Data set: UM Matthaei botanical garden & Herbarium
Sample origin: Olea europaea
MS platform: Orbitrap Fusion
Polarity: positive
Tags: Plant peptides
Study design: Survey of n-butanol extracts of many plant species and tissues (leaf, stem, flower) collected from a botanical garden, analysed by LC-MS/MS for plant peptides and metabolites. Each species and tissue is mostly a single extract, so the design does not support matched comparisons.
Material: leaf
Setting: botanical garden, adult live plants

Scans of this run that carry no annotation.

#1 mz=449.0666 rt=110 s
<mz>421.0624 403.0584 398.1410 394.3009 381.0790 365.1051 329.0158 305.0157 287.0050 283.0191 268.9926 226.9832 131.8986 94.0796</mz>
<rel>134 176 61 61 954 999 114 107 297 107 76 64 54 60</rel>

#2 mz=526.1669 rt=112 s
<mz>427.1145 367.0905 355.1073 282.6930 281.0709 274.0807 273.0772 265.0757 264.0753 263.0612 200.0441 193.0542 191.0395 184.0489 145.0498 128.0425 127.0394 97.0288 85.0289</mz>
<rel>32 90 427 12 42 999 12 338 12 11 17 319 15 172 44 12 80 22 83</rel>

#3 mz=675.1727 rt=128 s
<mz>552.3182 375.0513 357.0851 339.0750 327.7307 279.0512 181.9133 111.1529 69.9598 63.0599 58.9111</mz>
<rel>27 999 655 930 27 38 26 25 22 26 23</rel>

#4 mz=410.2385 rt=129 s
<mz>171.1015 153.0913 121.0650 111.0812</mz>
<rel>999 188 113 209</rel>

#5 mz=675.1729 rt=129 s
<mz>651.7489 514.8643 375.0516 357.0851 339.0747 256.2692 204.7562 131.8252 101.9131 71.0663</mz>
<rel>55 55 999 765 905 48 52 48 38 45</rel>

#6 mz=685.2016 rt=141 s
<mz>385.0799 363.7041 357.0857 339.0746 319.1040</mz>
<rel>570 73 805 999 73</rel>

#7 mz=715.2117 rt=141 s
<mz>715.2104 673.6558 535.1479 357.0856 340.1361 339.0750 331.0689 313.0594 306.2233 279.0556 257.1981 237.0262 219.0173 184.1585 178.0681 107.9021 89.0084 65.9955</mz>
<rel>310 27 121 780 32 999 47 207 29 44 26 43 44 24 26 21 24 20</rel>

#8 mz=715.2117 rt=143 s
<mz>715.2073 535.1500 357.0854 339.0749 331.0706 313.0598 295.0488 279.0542 237.0275 219.0177 163.9599</mz>
<rel>273 151 651 999 49 132 57 53 55 52 37</rel>

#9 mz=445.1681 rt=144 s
<mz>427.1199 399.1264 394.3391 355.1143 283.0790 277.6930 269.0998 265.0683 251.0888 233.0413 217.0685 185.0423 170.1989 135.1425</mz>
<rel>537 109 31 45 532 40 105 999 471 67 117 85 28 31</rel>

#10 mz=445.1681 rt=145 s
<mz>445.1734 427.1210 399.1244 283.0789 269.1006 265.0948 265.0680 251.0889 233.0419 217.0680 185.0425</mz>
<rel>999 122 54 134 70 17 221 225 65 64 13</rel>

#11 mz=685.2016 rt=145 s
<mz>497.4178 398.8509 385.0806 357.0859 350.2103 339.0750 333.7182 76.0294</mz>
<rel>53 46 611 657 49 999 51 41</rel>

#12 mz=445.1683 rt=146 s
<mz>445.1727 427.1223 415.1432 399.1264 283.0792 269.0999 265.0947 265.0681 258.0367 253.1054 251.0891 243.1588 237.0736 233.0422 217.0686 203.0525 199.0589</mz>
<rel>999 79 10 41 76 58 14 200 8 9 206 7 11 65 79 21 10</rel>

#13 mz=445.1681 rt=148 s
<mz>445.1739 427.1203 409.4779 399.1252 395.0931 367.0997 287.0199 283.0788 277.8168 269.0992 265.0680 253.1034 251.1142 251.0888 237.0739 234.9895 233.0420 231.0463 217.0683 203.0527 159.0430 61.0737</mz>
<rel>999 92 7 28 10 9 8 75 7 67 296 7 15 200 7 9 115 8 64 65 7 5</rel>

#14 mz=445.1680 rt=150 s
<mz>445.1737 427.1203 399.1271 390.3868 343.0047 287.0193 283.0783 269.0988 265.0680 251.0889 237.0733 234.9893 233.0783 233.0415 231.0475 217.0681 203.0524 177.8245</mz>
<rel>999 75 27 7 6 8 34 60 223 216 12 11 12 68 7 72 41 6</rel>

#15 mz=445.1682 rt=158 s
<mz>445.1723 427.1203 399.1274 395.0937 374.7807 369.7809 287.0236 283.0787 279.3355 269.0995 265.0681 251.0889 233.0800 233.0434 217.0683 203.0542 199.0593 185.0432 177.0127 89.9483</mz>
<rel>999 54 30 7 7 6 7 111 6 49 197 183 20 23 67 13 6 6 5 5</rel>

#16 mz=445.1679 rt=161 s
<mz>445.1730 427.1189 400.0148 399.1245 283.0785 269.0995 265.0683 251.0890 233.0789 233.0422 217.0679 203.0533</mz>
<rel>999 77 8 38 88 56 192 194 24 26 78 14</rel>

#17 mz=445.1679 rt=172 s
<mz>445.1733 427.1201 418.4004 413.1410 399.1265 386.3444 328.7615 283.0788 269.1002 265.0682 251.0888 234.9906 233.0776 233.0418 217.0682 203.0536 201.9025 52.8967</mz>
<rel>999 80 8 11 43 8 9 76 54 101 186 13 45 21 79 13 9 7</rel>

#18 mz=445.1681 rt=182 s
<mz>440.2193 427.1201 399.1253 395.0965 287.0233 284.8951 283.0793 269.1000 265.0687 251.0889 234.9911 233.0783 233.0419 217.0685 199.0583 59.0703</mz>
<rel>64 644 529 66 65 64 494 357 642 999 75 154 73 458 67 43</rel>

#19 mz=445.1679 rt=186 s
<mz>427.1203 399.1257 312.9995 287.0220 283.0791 273.0947 269.0978 265.0683 261.7255 251.0888 234.9893 233.0787 233.0428 227.0342 225.8779 217.0684 125.8964 91.0577 85.8909 81.9819</mz>
<rel>697 555 61 64 363 56 277 462 51 999 119 208 121 65 59 446 62 56 54 59</rel>

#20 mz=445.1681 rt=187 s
<mz>427.1196 413.1416 399.1274 395.0933 367.1000 283.0789 269.0996 265.0684 251.0890 237.0725 233.0782 233.0434 217.0684 203.0531 68.9254</mz>
<rel>822 88 642 131 78 460 239 607 999 71 129 89 533 96 56</rel>

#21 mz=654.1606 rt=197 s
<mz>378.0255 354.0394 336.0286 324.0289 306.0173 288.0080 276.0070 260.9846 252.0077 233.9977 232.9895 228.0076 216.9948 215.9724 211.9763 211.0057 209.9973 206.9740 193.9663 191.9868 145.8593 121.0653</mz>
<rel>165 760 384 356 142 999 262 81 480 224 268 284 287 175 217 80 136 73 384 128 74 187</rel>

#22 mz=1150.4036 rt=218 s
<mz>405.1401 387.1288 369.1169 355.1029 243.0861 225.0755 211.0599 207.0649 193.0495 165.0545 151.0389 145.0493 123.0441 95.0495</mz>
<rel>25 51 12 17 617 999 341 103 203 749 492 12 20 25</rel>

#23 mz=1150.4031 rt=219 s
<mz>984.8997 628.0383 403.1459 387.1267 285.3428 248.7208 243.0861 225.0756 211.0600 208.8757 207.0651 193.0492 165.0545 151.0389 148.9309 145.0501 123.0445 95.0497 86.0069</mz>
<rel>16 20 15 63 18 14 699 999 323 14 121 189 710 434 15 20 17 28 13</rel>

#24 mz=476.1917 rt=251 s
<mz>476.1914 444.1648 390.1529 340.1391 322.1278 308.1126 296.1487 290.1024 280.1011 279.0977 276.0856 264.1228 262.1075 222.0759 204.0656 178.0861 137.0596 91.0545 87.0445</mz>
<rel>999 70 22 32 37 747 16 48 22 17 9 49 13 90 24 47 106 9 48</rel>

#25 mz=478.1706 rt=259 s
<mz>478.1685 446.1403 342.1168 324.1065 310.1188 310.0910 309.1164 308.1127 298.1287 292.1107 292.0813 278.0656 266.1022 264.0869 236.0907 224.0813 223.0794 222.0765 178.0874 139.0664 137.0597 87.0459</mz>
<rel>892 61 21 57 83 999 94 65 15 10 93 17 155 25 12 12 13 11 14 11 100 12</rel>

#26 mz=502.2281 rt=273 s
<mz>305.1381 169.0858 151.0753 137.0597</mz>
<rel>355 999 24 870</rel>

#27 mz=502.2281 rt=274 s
<mz>305.1382 169.0858 151.0752 137.0597</mz>
<rel>352 999 25 854</rel>

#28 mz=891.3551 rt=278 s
<mz>446.1805 404.1701 372.1438 250.1071 164.0707</mz>
<rel>281 11 157 999 25</rel>

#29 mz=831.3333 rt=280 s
<mz>831.3323 677.2697 649.2747 635.2584 591.2432 549.2228 523.2072 509.1908 497.2296 481.1956 479.2177 455.2175 446.1804 444.1656 386.1595 276.1237 258.0767 250.1074 232.0965 220.0970 206.1173 137.0598</mz>
<rel>999 996 52 279 44 156 450 102 46 145 342 267 176 44 677 107 44 57 208 44 79 51</rel>

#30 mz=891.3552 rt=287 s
<mz>891.3578 446.1806 404.1683 372.1438 250.1072 164.0703 137.0596 87.0445</mz>
<rel>11 285 13 158 999 32 14 12</rel>

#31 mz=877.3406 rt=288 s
<mz>877.3482 446.1810 432.1650 372.1446 358.1282 250.1072 236.0916 222.0766 137.0596</mz>
<rel>23 54 123 41 203 196 999 11 19</rel>

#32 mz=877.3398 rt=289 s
<mz>446.1807 432.1668 372.1439 358.1284 251.1116 250.1072 236.0916 164.0705 137.0596 87.0445</mz>
<rel>248 15 161 27 11 999 147 28 12 11</rel>

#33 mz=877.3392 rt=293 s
<mz>446.1808 404.1703 372.1440 250.1072 236.0914 164.0704 87.0446</mz>
<rel>250 12 165 999 12 32 11</rel>

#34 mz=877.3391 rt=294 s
<mz>446.1806 404.1692 372.1441 250.1071 236.0917 164.0704</mz>
<rel>263 13 156 999 15 30</rel>

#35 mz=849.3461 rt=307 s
<mz>849.3439 695.2806 653.2701 635.2617 623.2594 499.2071 469.1980 457.1943 446.1816 432.1645 427.1864 418.1857 404.1700 402.1953 358.1288 252.0857 250.1072 236.0917 208.0968 192.1017 178.0858 137.0596</mz>
<rel>686 102 759 118 714 211 116 143 114 97 94 999 76 181 176 98 547 946 297 133 88 95</rel>

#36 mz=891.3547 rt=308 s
<mz>891.3537 737.2899 695.2804 663.2569 651.2898 609.2446 592.2175 541.2179 499.2073 470.1820 455.2292 446.1804 444.1653 432.1649 413.1697 264.1225 252.1224 250.1071 236.0915 164.0708 137.0598 87.0447</mz>
<rel>566 58 999 38 58 109 32 366 220 28 61 92 81 37 48 133 44 373 163 31 38 26</rel>

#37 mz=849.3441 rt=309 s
<mz>849.3430 817.3134 775.2998 695.2825 653.2700 635.2582 623.2594 499.2076 470.1800 469.1956 457.1942 446.1809 427.1870 418.1853 372.1434 358.1276 264.1232 250.1072 236.0916 208.0963 178.0862 137.0592</mz>
<rel>999 53 66 167 609 74 438 215 122 123 133 92 72 245 81 71 68 386 270 130 124 66</rel>

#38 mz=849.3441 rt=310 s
<mz>849.3431 695.2772 653.2698 635.2567 623.2595 567.2305 499.2070 469.1964 457.1962 446.1800 432.1642 427.1869 418.1855 395.1581 386.1590 372.1448 358.1277 264.1228 250.1072 236.0915 208.0969 178.0860</mz>
<rel>753 78 835 88 605 69 183 135 115 80 82 91 999 71 68 85 189 72 444 923 126 140</rel>

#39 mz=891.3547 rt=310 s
<mz>891.3538 737.2930 695.2806 651.2916 609.2430 592.2198 541.2178 499.2075 470.1816 455.2271 446.1801 444.1640 432.1658 413.1711 372.1455 278.1027 264.1225 252.1225 250.1072 164.0711 137.0605 87.0449</mz>
<rel>547 53 999 54 111 45 375 192 28 46 63 97 43 53 25 21 140 33 327 23 30 24</rel>

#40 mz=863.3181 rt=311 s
<mz>819.3349 446.1805 432.1653 418.1877 372.1441 358.1281 250.1072 236.0915 222.0756 164.0704 137.0595</mz>
<rel>16 111 95 27 67 187 416 999 28 18 24</rel>

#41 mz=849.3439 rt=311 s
<mz>849.3440 695.2791 653.2701 635.2543 623.2599 567.2361 499.2078 469.1982 457.1965 444.1662 432.1651 427.1855 418.1857 404.1707 386.1588 372.1436 358.1282 250.1074 236.0916 208.0966 192.1020 137.0597</mz>
<rel>340 44 522 60 428 43 97 92 81 43 101 59 999 47 65 45 186 292 962 136 69 59</rel>

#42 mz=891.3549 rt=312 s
<mz>891.3538 737.2894 695.2805 677.2666 663.2581 651.2914 609.2430 592.2202 541.2181 499.2063 470.1810 455.2246 446.1818 444.1656 432.1667 413.1711 372.1441 264.1224 252.1232 250.1072 164.0712 137.0597</mz>
<rel>587 52 999 22 24 57 100 31 376 208 38 74 39 83 38 55 24 113 32 281 25 49</rel>

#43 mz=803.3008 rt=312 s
<mz>803.3016 759.3467 649.2383 623.2601 611.1983 563.2806 563.2028 541.0767 537.2245 495.1785 469.1987 409.1387 400.2121 395.1217 383.1608 369.1443 357.1808 325.1561 271.0598 232.1335 137.0594 91.0549</mz>
<rel>957 135 999 101 18 28 59 16 30 27 31 31 36 26 80 26 47 22 108 138 109 17</rel>

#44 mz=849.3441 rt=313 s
<mz>849.3433 695.2813 653.2701 635.2584 623.2591 567.2352 499.2081 469.1975 457.1976 432.1653 427.1869 418.1856 386.1588 372.1412 358.1283 264.1232 250.1074 236.0914 208.0968 192.1019 178.0860 137.0600</mz>
<rel>443 41 779 76 557 60 150 152 93 101 76 999 59 44 164 70 153 783 133 62 87 40</rel>

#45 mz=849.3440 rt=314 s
<mz>849.3432 695.2788 653.2700 635.2576 623.2589 567.2318 499.2076 469.2001 457.1973 432.1636 427.1879 418.1860 386.1591 358.1285 344.1116 264.1230 250.1073 236.0917 222.0759 208.0974 178.0861 137.0597</mz>
<rel>334 46 587 66 459 49 139 107 81 78 54 999 59 152 38 93 131 915 153 75 89 34</rel>

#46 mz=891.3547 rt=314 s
<mz>891.3535 737.2919 695.2803 677.2672 663.2570 651.2919 609.2432 592.2202 541.2180 499.2070 470.1836 455.2263 446.1815 444.1652 432.1691 413.1709 372.1443 264.1230 252.1233 250.1071 137.0604 87.0448</mz>
<rel>546 56 999 20 23 53 103 28 353 217 30 53 83 69 22 49 28 107 33 329 23 24</rel>

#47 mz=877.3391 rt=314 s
<mz>877.3383 833.3483 801.3168 723.2766 681.2647 679.2854 637.2751 609.2432 591.2340 551.2384 483.2120 455.1764 446.1795 441.2032 386.1598 372.1436 355.1635 264.1228 250.1071 236.0920 192.1018 137.0594</mz>
<rel>683 225 61 53 54 93 999 410 51 65 334 88 162 129 119 100 79 63 759 57 438 66</rel>

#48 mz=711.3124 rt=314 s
<mz>711.3118 608.2476 515.2383 497.2287 483.2117 471.2492 429.2017 412.1740 352.2228 290.1383 289.1042 266.1386 264.1230 252.1221 250.1073 238.1057 192.1009 164.0697 138.0627 137.0595 87.0438</mz>
<rel>507 13 999 46 13 130 117 21 43 27 14 71 126 25 219 21 12 11 17 69 18</rel>

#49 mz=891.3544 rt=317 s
<mz>891.3538 737.2919 695.2804 663.2509 651.2896 609.2428 592.2150 541.2179 499.2073 455.2159 446.1809 444.1648 432.1642 413.1696 372.1423 264.1230 252.1229 250.1071 164.0704 137.0587 101.0592 87.0438</mz>
<rel>406 41 999 24 46 114 37 351 204 51 61 90 32 57 17 120 32 282 21 18 18 20</rel>

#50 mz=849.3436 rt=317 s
<mz>849.3431 653.2698 623.2601 499.2081 469.1974 457.1966 446.1805 432.1636 418.1858 404.1711 402.1965 386.1582 372.1439 358.1278 264.1223 252.0858 250.1072 236.0916 192.1019 178.0862 164.0701 137.0600</mz>
<rel>133 277 137 85 60 21 211 26 385 32 46 47 177 72 46 48 999 364 24 21 35 40</rel>

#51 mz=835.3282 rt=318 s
<mz>835.3278 791.3373 759.3098 681.2629 637.2747 595.2646 577.2573 567.2354 565.2542 535.2462 441.2043 413.1701 411.1906 404.1725 399.1924 386.1592 370.1873 369.1800 355.1646 236.0921 208.0968 192.1019</mz>
<rel>762 242 64 56 157 668 50 85 999 37 49 36 51 47 49 102 49 140 55 50 120 456</rel>

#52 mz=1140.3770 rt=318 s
<mz>703.2026 539.1547 525.1394 507.1283 497.1440 489.1161 479.1335 475.1010 465.1178 447.1068 433.0895 333.0965 315.0859 303.0859 301.0705 283.0598 255.0650 227.0704 205.0494 193.0495 165.0546 151.0389</mz>
<rel>92 192 180 573 490 65 121 85 764 142 106 92 999 102 165 315 270 67 64 89 794 133</rel>

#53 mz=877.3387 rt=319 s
<mz>877.3373 833.3469 801.3221 679.2861 637.2748 609.2440 605.2513 591.2306 551.2416 483.2119 469.1964 446.1806 441.2014 386.1584 372.1438 355.1633 264.1229 250.1071 236.0910 192.1018 164.0704 137.0596</mz>
<rel>126 64 12 24 248 32 12 13 17 68 14 240 31 32 162 17 24 999 16 83 27 23</rel>

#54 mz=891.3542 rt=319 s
<mz>891.3535 859.3239 817.3185 737.2886 695.2803 663.2542 651.2901 609.2456 592.2183 541.2178 499.2061 470.1811 446.1826 444.1649 413.1713 372.1447 292.1191 290.1388 278.1025 264.1232 250.1072 137.0595</mz>
<rel>999 47 35 107 945 41 55 101 36 430 206 162 79 104 51 56 37 34 41 144 327 59</rel>

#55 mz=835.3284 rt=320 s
<mz>835.3279 791.3411 759.3151 637.2786 595.2638 565.2543 563.2375 535.2440 432.1667 404.1701 386.1616 372.1436 369.1807 358.1282 271.0591 250.1089 236.0916 208.0970 206.1178 192.1020 178.0867 137.0596</mz>
<rel>230 125 30 69 282 387 22 25 85 645 28 63 41 195 38 30 999 28 77 86 45 46</rel>

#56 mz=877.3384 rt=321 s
<mz>877.3381 833.3471 801.3206 679.2878 637.2751 609.2426 605.2516 591.2339 551.2425 483.2131 470.1820 469.1992 446.1816 441.2016 409.1766 386.1590 355.1666 264.1225 252.1232 250.1073 192.1018 137.0598</mz>
<rel>479 364 56 141 999 96 46 50 56 292 53 53 49 140 41 138 67 112 42 214 329 37</rel>

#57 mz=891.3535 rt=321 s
<mz>891.3535 737.2881 695.2803 677.2750 651.2920 609.2430 592.2164 541.2173 499.2064 497.2303 470.1859 455.2192 446.1806 444.1654 432.1660 413.1724 264.1230 252.1233 250.1072 164.0701 137.0600 87.0444</mz>
<rel>587 48 999 25 51 88 28 325 198 30 39 48 38 49 34 59 77 36 235 20 28 20</rel>

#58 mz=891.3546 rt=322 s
<mz>891.3540 737.2893 695.2804 663.2549 651.2899 609.2428 592.2188 541.2181 499.2062 455.2264 446.1825 444.1653 432.1671 413.1709 290.1023 264.1228 252.1236 250.1071 235.1085 178.0861 137.0602 101.0600</mz>
<rel>410 27 999 26 73 105 26 443 127 57 24 147 35 27 20 207 57 142 20 19 27 20</rel>

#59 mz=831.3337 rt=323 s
<mz>831.3323 787.3425 755.3141 713.2996 677.2662 633.2798 619.2663 591.2704 559.2451 549.2230 446.1809 437.2057 423.1907 409.1761 372.1432 369.1799 250.1318 250.1072 246.1488 234.1494 232.1328 137.0594</mz>
<rel>999 160 89 28 139 73 33 378 69 44 107 56 59 29 59 64 30 429 28 34 30 125</rel>

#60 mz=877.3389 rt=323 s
<mz>877.3381 833.3478 801.3230 723.2765 679.2863 637.2751 609.2438 605.2456 592.2205 577.2511 551.2402 483.2122 469.1974 455.1755 441.2018 413.1693 409.1746 386.1596 355.1647 264.1228 250.1074 192.1018</mz>
<rel>474 183 30 31 86 999 43 39 24 25 67 234 26 25 125 25 29 98 80 71 94 363</rel>

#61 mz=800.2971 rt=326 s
<mz>579.1701 491.1553 455.1332 361.1289 355.1021 337.0919 319.0811 295.0802 287.0923 277.0703 243.0864 225.0757 211.0600 207.0654 193.0495 165.0546 151.0390 137.0597 127.0393 123.0443 95.0497 91.0547</mz>
<rel>13 61 32 17 50 69 22 23 15 13 79 225 112 35 110 332 225 999 16 13 12 14</rel>

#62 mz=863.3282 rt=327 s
<mz>863.3276 819.3357 775.3426 623.2608 565.2557 549.2579 469.1950 446.1807 432.1648 418.1852 402.1914 372.1438 358.1281 250.1071 236.0915 192.1019 178.0865 137.0594</mz>
<rel>20 14 15 34 19 11 12 104 77 29 10 58 192 358 999 14 13 38</rel>

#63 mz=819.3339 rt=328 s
<mz>819.3320 775.3442 743.3173 715.3214 637.2756 595.2632 579.2700 565.2537 549.2602 547.2434 425.2067 388.1746 387.1612 386.1590 354.1704 314.1382 287.0549 237.0952 236.0912 208.0965 192.1018 137.0596</mz>
<rel>86 69 77 29 26 40 76 55 59 27 22 262 36 39 30 158 65 26 57 64 999 25</rel>
